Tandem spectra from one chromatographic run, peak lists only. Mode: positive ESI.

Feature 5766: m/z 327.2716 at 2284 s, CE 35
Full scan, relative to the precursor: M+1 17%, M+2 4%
TALL, > 33 % | 309.152
SHORT, ≤ 8 % | 129.048, 143.113, 213.057, 281.184, 291.281

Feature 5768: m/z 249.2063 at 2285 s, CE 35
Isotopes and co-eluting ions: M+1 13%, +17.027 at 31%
TALL, > 33 % | 172.966
MEDIUM, 8–33 % | 115.051
SHORT, ≤ 8 % | 175.121, 190.997, 231.149

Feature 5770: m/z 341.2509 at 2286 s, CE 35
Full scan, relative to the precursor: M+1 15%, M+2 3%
TALL, > 33 % | 323.219

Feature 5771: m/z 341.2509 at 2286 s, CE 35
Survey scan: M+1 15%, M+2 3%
TALL, > 33 % | 325.234
SHORT, ≤ 8 % | 307.294

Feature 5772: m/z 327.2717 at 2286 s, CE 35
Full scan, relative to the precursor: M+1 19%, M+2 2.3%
TALL, > 33 % | 309.191
MEDIUM, 8–33 % | 249.164
SHORT, ≤ 8 % | 143.189, 212.992, 227.013

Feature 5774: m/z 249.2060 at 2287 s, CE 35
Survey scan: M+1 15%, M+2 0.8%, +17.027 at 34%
TALL, > 33 % | 114.957, 173.019
MEDIUM, 8–33 % | 117.026
SHORT, ≤ 8 % | 100.971, 174.195, 175.159, 191.175, 231.178

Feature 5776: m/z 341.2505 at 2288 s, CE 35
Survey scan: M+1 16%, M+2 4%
TALL, > 33 % | 323.256
SHORT, ≤ 8 % | 121.155, 247.186, 305.297

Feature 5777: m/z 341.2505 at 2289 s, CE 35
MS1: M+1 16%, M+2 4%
TALL, > 33 % | 325.167
SHORT, ≤ 8 % | 307.215

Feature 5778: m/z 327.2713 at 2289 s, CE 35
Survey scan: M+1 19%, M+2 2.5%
TALL, > 33 % | 309.312
MEDIUM, 8–33 % | 248.994, 308.665
SHORT, ≤ 8 % | 143.187, 227.041, 291.148

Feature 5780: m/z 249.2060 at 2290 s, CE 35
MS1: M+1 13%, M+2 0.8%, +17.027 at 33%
TALL, > 33 % | 173.121
MEDIUM, 8–33 % | 115.005
SHORT, ≤ 8 % | 100.991, 175.041, 207.074, 230.931

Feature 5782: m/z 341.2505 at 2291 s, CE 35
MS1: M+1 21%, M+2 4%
TALL, > 33 % | 323.237
SHORT, ≤ 8 % | 305.301

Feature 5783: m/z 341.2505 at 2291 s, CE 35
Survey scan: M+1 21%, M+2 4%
TALL, > 33 % | 325.222
SHORT, ≤ 8 % | 307.322

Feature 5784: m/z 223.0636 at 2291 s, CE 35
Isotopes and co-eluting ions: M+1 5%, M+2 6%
TALL, > 33 % | 207.077
MEDIUM, 8–33 % | 209.025

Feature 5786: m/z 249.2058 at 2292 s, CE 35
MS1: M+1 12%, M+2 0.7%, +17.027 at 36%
TALL, > 33 % | 114.981, 173.071
MEDIUM, 8–33 % | 117.124
SHORT, ≤ 8 % | 101.141, 174.196, 175.001, 207.146, 231.155

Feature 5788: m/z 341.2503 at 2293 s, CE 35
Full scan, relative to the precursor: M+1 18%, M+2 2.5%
TALL, > 33 % | 323.265
SHORT, ≤ 8 % | 135.123, 247.309

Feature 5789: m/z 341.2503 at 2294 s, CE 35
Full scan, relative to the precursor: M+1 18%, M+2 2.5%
TALL, > 33 % | 325.217
SHORT, ≤ 8 % | 307.176

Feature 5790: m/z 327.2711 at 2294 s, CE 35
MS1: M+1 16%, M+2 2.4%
TALL, > 33 % | 309.204
MEDIUM, 8–33 % | 249.253
SHORT, ≤ 8 % | 111.093, 129.069, 143.123, 213.051, 227.087, 281.213, 291.217

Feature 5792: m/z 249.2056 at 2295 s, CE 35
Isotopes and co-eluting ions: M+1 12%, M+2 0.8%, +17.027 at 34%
TALL, > 33 % | 114.983, 172.987
MEDIUM, 8–33 % | 117.032, 231.086
SHORT, ≤ 8 % | 101.063, 175.043, 206.984

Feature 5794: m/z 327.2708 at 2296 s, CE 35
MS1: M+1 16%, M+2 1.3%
TALL, > 33 % | 309.198
SHORT, ≤ 8 % | 129.164, 213.119, 227.157, 249.257, 291.253

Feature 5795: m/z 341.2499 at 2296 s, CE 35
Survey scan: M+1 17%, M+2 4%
TALL, > 33 % | 323.278
SHORT, ≤ 8 % | 247.234, 305.214

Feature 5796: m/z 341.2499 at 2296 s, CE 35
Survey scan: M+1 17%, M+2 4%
TALL, > 33 % | 325.232
SHORT, ≤ 8 % | 307.184

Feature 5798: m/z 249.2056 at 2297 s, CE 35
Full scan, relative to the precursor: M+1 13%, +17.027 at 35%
TALL, > 33 % | 173.067
MEDIUM, 8–33 % | 114.970, 231.084
SHORT, ≤ 8 % | 175.143, 191.105, 207.060

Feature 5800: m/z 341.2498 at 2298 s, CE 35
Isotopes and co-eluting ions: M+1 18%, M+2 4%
TALL, > 33 % | 323.266

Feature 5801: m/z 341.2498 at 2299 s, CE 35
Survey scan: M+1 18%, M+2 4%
TALL, > 33 % | 325.252
SHORT, ≤ 8 % | 307.227

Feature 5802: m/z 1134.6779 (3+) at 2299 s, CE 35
TALL, > 33 % | 797.251, 825.724, 988.268
MEDIUM, 8–33 % | 753.533, 816.819, 931.795, 1023.488, 1024.233, 1080.508, 1169.382, 1172.499, 1240.513, 1353.438, 1424.380, 1425.825, 1537.562, 1650.573, 1651.534, 1749.481, 1750.734, 1806.512, 1807.600

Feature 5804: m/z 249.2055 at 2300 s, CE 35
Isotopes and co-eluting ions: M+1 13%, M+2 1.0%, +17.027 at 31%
TALL, > 33 % | 173.092
MEDIUM, 8–33 % | 115.008, 117.048, 230.962
SHORT, ≤ 8 % | 175.089, 207.116

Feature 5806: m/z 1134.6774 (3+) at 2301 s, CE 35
TALL, > 33 % | 754.007, 796.980, 797.760, 825.802, 875.321, 931.547, 932.349, 988.734, 1023.864, 1056.302, 1080.378, 1172.440, 1240.231, 1353.279, 1424.445, 1537.532, 1650.664, 1806.370, 1807.576
MEDIUM, 8–33 % | 988.044, 1115.867, 1750.681

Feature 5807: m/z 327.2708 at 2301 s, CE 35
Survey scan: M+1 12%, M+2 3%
TALL, > 33 % | 309.178
SHORT, ≤ 8 % | 129.054, 143.142, 213.064, 227.199, 291.191

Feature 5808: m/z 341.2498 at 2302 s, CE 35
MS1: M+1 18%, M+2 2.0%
TALL, > 33 % | 323.216
SHORT, ≤ 8 % | 135.150, 247.303, 305.247

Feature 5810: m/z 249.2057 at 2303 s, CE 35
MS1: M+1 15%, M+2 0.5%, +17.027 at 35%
TALL, > 33 % | 114.958, 173.137
MEDIUM, 8–33 % | 117.035, 175.002, 231.037
SHORT, ≤ 8 % | 101.064, 207.102

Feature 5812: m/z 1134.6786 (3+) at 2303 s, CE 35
TALL, > 33 % | 797.229, 931.905, 988.329, 1024.016, 1424.378
MEDIUM, 8–33 % | 753.732, 798.157, 825.620, 826.347, 989.172, 1080.495, 1081.224, 1116.127, 1240.360, 1328.866, 1353.462, 1425.495, 1650.483, 1651.517, 1749.582, 1806.447, 1807.479

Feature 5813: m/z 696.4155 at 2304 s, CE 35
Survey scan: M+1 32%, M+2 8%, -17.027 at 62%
TALL, > 33 % | 383.684, 499.411, 516.791, 598.027, 678.359, 679.246
MEDIUM, 8–33 % | 233.190, 285.323, 407.497, 423.401, 439.137, 458.190, 460.997, 534.268, 545.302, 592.123, 598.779, 625.103, 660.491, 661.581, 674.934, 677.518

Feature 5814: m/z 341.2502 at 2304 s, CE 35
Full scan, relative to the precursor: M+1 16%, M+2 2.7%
TALL, > 33 % | 323.228
SHORT, ≤ 8 % | 247.262, 305.249

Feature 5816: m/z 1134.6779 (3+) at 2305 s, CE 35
TALL, > 33 % | 753.862, 796.947, 797.571, 798.213, 825.809, 826.785, 931.874, 988.346, 989.481, 1023.804, 1024.871, 1080.380, 1081.378, 1173.461, 1240.305, 1353.373, 1424.430, 1650.664, 1749.709, 1750.660, 1806.515, 1807.633

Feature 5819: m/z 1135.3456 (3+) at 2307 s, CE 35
TALL, > 33 % | 753.751, 797.315, 798.276, 825.853, 826.702, 932.340, 988.510, 989.315, 1024.474, 1081.290, 1807.904
MEDIUM, 8–33 % | 754.504, 875.377, 1080.410, 1173.576, 1240.212, 1651.442, 1652.438, 1749.760, 1750.565, 1806.945, 1894.932

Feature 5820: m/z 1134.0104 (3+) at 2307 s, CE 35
TALL, > 33 % | 796.969, 816.521, 825.655, 875.127, 931.670, 987.963, 1023.501, 1080.244, 1115.695, 1353.464, 1537.319, 1650.545, 1749.595, 1806.544
MEDIUM, 8–33 % | 724.890, 753.685, 1056.177, 1169.057, 1172.151, 1240.140, 1424.089, 1424.812

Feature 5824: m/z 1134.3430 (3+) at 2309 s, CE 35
TALL, > 33 % | 753.554, 796.999, 797.707, 825.602, 931.676, 1023.854, 1080.392, 1424.318, 1650.429, 1749.525, 1806.496
MEDIUM, 8–33 % | 875.075, 988.035, 1056.517, 1115.882, 1172.356, 1240.291, 1353.296, 1537.422, 1651.160, 1807.486, 1893.683

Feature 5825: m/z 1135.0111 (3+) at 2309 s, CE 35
TALL, > 33 % | 753.719, 796.885, 797.802, 825.713, 826.544, 932.314, 988.982, 1024.072, 1080.274, 1081.143, 1240.213, 1749.510, 1750.449, 1806.603
MEDIUM, 8–33 % | 754.597, 875.256, 1056.603, 1173.411, 1241.435, 1650.660, 1651.711, 1807.783

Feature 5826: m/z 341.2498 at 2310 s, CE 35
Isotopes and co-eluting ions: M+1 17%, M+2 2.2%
TALL, > 33 % | 323.228
SHORT, ≤ 8 % | 135.100, 305.249

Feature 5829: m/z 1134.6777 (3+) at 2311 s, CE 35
TALL, > 33 % | 753.668, 796.920, 797.636, 825.788, 931.832, 988.722, 1024.340, 1080.408, 1749.599
MEDIUM, 8–33 % | 988.085, 1023.482, 1056.217, 1172.513, 1239.927, 1353.443, 1424.291, 1425.423, 1650.407, 1651.628, 1750.566, 1806.559, 1807.518

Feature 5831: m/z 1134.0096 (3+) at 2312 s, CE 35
TALL, > 33 % | 797.086, 825.619, 931.641, 988.160, 1023.778, 1056.360, 1115.747, 1240.402, 1424.432, 1749.599, 1806.721
MEDIUM, 8–33 % | 816.629, 865.912, 874.982, 1080.115, 1353.413, 1434.347, 1537.317, 1650.215, 1650.831, 1806.074, 1893.614

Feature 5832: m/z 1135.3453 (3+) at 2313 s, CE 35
TALL, > 33 % | 753.857, 754.618, 797.385, 798.267, 989.493, 1024.936, 1081.367, 1173.380
MEDIUM, 8–33 % | 825.432, 826.033, 826.659, 931.889, 933.172, 988.562, 1024.067, 1354.251, 1424.453, 1651.586, 1749.654, 1750.674, 1751.662, 1808.641

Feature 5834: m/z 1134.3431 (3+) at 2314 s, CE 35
TALL, > 33 % | 753.739, 797.294, 798.229, 825.796, 931.812, 988.374, 1023.931, 1080.380, 1806.582
MEDIUM, 8–33 % | 826.680, 875.325, 989.376, 1024.895, 1081.476, 1116.019, 1172.520, 1240.208, 1424.501, 1651.671, 1749.663, 1750.664, 1807.620

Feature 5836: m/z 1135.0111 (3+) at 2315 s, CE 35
TALL, > 33 % | 753.749, 797.240, 798.092, 825.788, 931.828, 988.566, 1023.910, 1080.561
MEDIUM, 8–33 % | 826.677, 875.304, 932.707, 989.299, 1024.696, 1172.873, 1328.917, 1353.384, 1385.819, 1424.368, 1650.690, 1750.643, 1806.474, 1807.607

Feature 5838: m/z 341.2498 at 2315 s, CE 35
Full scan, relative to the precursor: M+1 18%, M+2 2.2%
TALL, > 33 % | 323.216
SHORT, ≤ 8 % | 135.075, 247.277, 305.267

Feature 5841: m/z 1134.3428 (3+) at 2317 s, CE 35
TALL, > 33 % | 753.602, 797.124, 825.474, 931.744, 988.220, 1080.185, 1424.274, 1749.549, 1806.586
MEDIUM, 8–33 % | 816.538, 875.116, 1023.538, 1056.280, 1080.850, 1115.935, 1169.356, 1172.469, 1240.357, 1353.335, 1537.505, 1650.604, 1807.589

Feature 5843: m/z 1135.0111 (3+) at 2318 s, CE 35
TALL, > 33 % | 754.286, 797.083, 797.877, 825.419, 826.380, 932.079, 988.646, 989.392, 1023.852, 1024.698, 1080.823, 1240.268, 1425.276, 1806.546, 1807.573
MEDIUM, 8–33 % | 875.357, 1353.489, 1424.182, 1650.495, 1651.571, 1749.606, 1750.575

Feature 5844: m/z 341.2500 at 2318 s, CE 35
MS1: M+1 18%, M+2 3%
TALL, > 33 % | 323.240
SHORT, ≤ 8 % | 135.174, 247.287, 305.298

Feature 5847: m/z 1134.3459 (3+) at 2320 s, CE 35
TALL, > 33 % | 753.637, 796.950, 797.622, 825.660, 875.318, 931.692, 988.067, 1023.907, 1080.115, 1115.742, 1240.323, 1292.905, 1424.489, 1537.342, 1650.540, 1749.573, 1750.879, 1806.464
MEDIUM, 8–33 % | 816.459, 1056.314, 1080.807, 1328.518

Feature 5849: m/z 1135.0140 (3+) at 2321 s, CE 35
TALL, > 33 % | 753.692, 797.275, 798.171, 1023.944
MEDIUM, 8–33 % | 825.736, 826.689, 875.324, 931.881, 988.329, 989.096, 1024.734, 1080.520, 1173.106, 1240.404, 1353.349, 1424.341, 1650.633, 1651.547, 1750.618, 1806.380, 1807.737, 1808.515

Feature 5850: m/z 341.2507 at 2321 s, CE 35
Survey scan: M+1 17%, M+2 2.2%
TALL, > 33 % | 323.185
SHORT, ≤ 8 % | 247.212

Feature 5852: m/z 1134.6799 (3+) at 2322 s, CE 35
TALL, > 33 % | 753.684, 797.055, 797.819, 826.331, 931.854, 989.051, 1023.856, 1024.787, 1080.411, 1650.559, 1806.499, 1807.676
MEDIUM, 8–33 % | 754.641, 798.820, 825.542, 827.167, 1081.148, 1081.872, 1240.326, 1353.452, 1424.396, 1749.842

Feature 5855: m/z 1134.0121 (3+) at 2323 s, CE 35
TALL, > 33 % | 753.511, 796.977, 825.546, 931.620, 988.099, 1023.564, 1080.173, 1353.315, 1537.450, 1650.682, 1749.691, 1806.417
MEDIUM, 8–33 % | 874.913, 1056.156, 1115.595, 1169.292, 1172.527, 1238.688, 1384.877, 1424.041, 1424.649, 1893.640

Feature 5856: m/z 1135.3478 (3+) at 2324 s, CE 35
TALL, > 33 % | 797.837, 825.866, 989.246, 1024.367, 1081.601
MEDIUM, 8–33 % | 753.625, 754.674, 796.907, 826.738, 932.781, 988.400, 1080.885, 1117.039, 1173.538, 1240.389, 1241.428, 1424.291, 1425.603, 1651.573, 1749.759, 1807.597, 1808.479

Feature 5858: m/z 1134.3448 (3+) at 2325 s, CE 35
TALL, > 33 % | 753.724, 797.338, 825.604, 826.470, 988.309, 1023.903, 1080.985
MEDIUM, 8–33 % | 798.307, 875.298, 931.810, 932.677, 989.317, 1024.880, 1080.118, 1240.349, 1353.402, 1424.350, 1650.725, 1749.636, 1750.672, 1806.674, 1807.664

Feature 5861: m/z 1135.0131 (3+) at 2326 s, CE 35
TALL, > 33 % | 753.782, 797.213, 798.182, 825.805, 988.343, 989.185, 1024.500, 1080.357, 1749.615, 1806.412
MEDIUM, 8–33 % | 826.826, 875.781, 931.758, 932.542, 1023.777, 1056.431, 1081.184, 1173.061, 1353.351, 1424.390, 1537.596, 1807.530

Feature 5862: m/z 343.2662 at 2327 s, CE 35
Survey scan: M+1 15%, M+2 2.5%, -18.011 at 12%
TALL, > 33 % | 325.211
SHORT, ≤ 8 % | 307.324

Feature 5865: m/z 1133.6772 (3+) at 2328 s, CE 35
TALL, > 33 % | 753.631, 796.925, 825.545, 931.816, 988.216, 1080.212, 1240.234, 1424.343, 1749.561
MEDIUM, 8–33 % | 797.630, 1023.648, 1024.296, 1080.917, 1115.642, 1172.532, 1353.402, 1385.089, 1537.314, 1650.319, 1650.951, 1806.459, 1893.665

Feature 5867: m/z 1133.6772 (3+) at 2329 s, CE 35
TALL, > 33 % | 753.792, 797.417, 798.126, 825.771, 826.557, 988.532, 1024.004, 1080.488
MEDIUM, 8–33 % | 875.518, 932.318, 1024.789, 1353.289, 1354.402, 1424.306, 1425.360, 1650.638, 1651.623, 1749.624, 1750.659, 1806.461, 1807.525, 1808.515

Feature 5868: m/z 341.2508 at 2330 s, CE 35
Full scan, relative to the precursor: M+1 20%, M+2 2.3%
TALL, > 33 % | 323.234
SHORT, ≤ 8 % | 121.126, 247.178

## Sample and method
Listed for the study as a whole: Physcomitrium patens, blank sample
MS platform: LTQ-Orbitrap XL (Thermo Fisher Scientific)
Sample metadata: treatment: 18O treatment; tissue: gametophore; organism: Physcomitrium patens; strain: Gransden
Project: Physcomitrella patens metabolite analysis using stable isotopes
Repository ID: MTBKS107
